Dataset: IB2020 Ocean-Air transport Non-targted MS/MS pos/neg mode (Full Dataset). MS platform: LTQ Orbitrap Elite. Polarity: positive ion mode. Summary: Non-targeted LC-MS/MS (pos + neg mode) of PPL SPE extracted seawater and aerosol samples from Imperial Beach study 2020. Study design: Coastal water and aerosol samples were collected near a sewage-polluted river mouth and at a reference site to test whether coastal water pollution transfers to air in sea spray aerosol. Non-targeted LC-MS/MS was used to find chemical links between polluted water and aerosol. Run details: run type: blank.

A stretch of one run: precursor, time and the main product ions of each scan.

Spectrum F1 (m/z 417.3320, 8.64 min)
>60%: 273.2208
25-60%: 255.2105
5-25%: 417.3359
<5%: 261.9622; 77.0453; 206.7579

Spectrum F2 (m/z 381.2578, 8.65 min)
>60%: 381.2607
5-25%: 171.0627
<5%: 76.9608; 152.0691; 116.0509; 226.2679; 79.8846; 241.0441; 81.9053; 62.0161; 120.0042; 135.8614

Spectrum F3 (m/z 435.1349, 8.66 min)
>60%: 412.1233; 430.1335
25-60%: 407.1172
5-25%: 394.1117; 389.1072; 435.1363; 209.0255; 313.0187
<5%: 225.2789; 202.2470; 77.0644; 107.0723

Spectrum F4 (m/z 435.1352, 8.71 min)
>60%: 412.1231; 430.1334; 407.1176
5-25%: 389.1060; 435.1407; 394.1107; 351.0688; 369.0803

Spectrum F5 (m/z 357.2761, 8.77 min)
>60%: 357.2788
5-25%: 325.2100; 339.2257; 257.2237; 161.1322; 261.1833; 247.1666; 102.0507; 197.1300; 175.1473; 263.9735; 185.1555; 78.9854; 94.0622; 57.9211
<5%: 79.0414; 181.1387; 58.0892; 57.0585

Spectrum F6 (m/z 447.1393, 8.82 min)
>60%: 424.1231; 442.1344
25-60%: 419.1199
5-25%: 406.1115; 400.6614; 240.9225; 253.8509; 283.1106; 278.7266; 147.0360; 389.7176; 127.0877; 299.3216; 66.8860; 123.1155; 69.9201; 356.2892

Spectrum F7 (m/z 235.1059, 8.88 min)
>60%: 235.1060
25-60%: 151.0389
5-25%: 111.0535
<5%: 152.0422

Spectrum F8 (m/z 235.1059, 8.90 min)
>60%: 235.1059
25-60%: 151.0389
5-25%: 111.0534

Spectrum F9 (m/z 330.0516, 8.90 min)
>60%: 325.0457; 307.0352
5-25%: 330.0509
<5%: 289.0234

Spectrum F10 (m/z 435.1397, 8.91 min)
>60%: 412.1230; 430.1338; 407.1180
5-25%: 389.1069; 435.1387; 413.1254; 394.1110; 431.1364; 408.1207

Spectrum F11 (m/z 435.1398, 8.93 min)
>60%: 412.1235; 407.1184; 430.1343
25-60%: 389.1074
5-25%: 435.1393; 394.1116; 369.0816

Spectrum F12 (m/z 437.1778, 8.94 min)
>60%: 432.1334; 409.1170
25-60%: 414.1226; 232.0752; 219.0677
5-25%: 233.0828; 218.0596; 391.1060; 274.1220; 408.1197; 396.1096; 353.0706; 334.1660; 231.0676; 246.0916; 311.0238; 371.0779; 299.0238; 427.1292
<5%: 273.1153; 313.0397
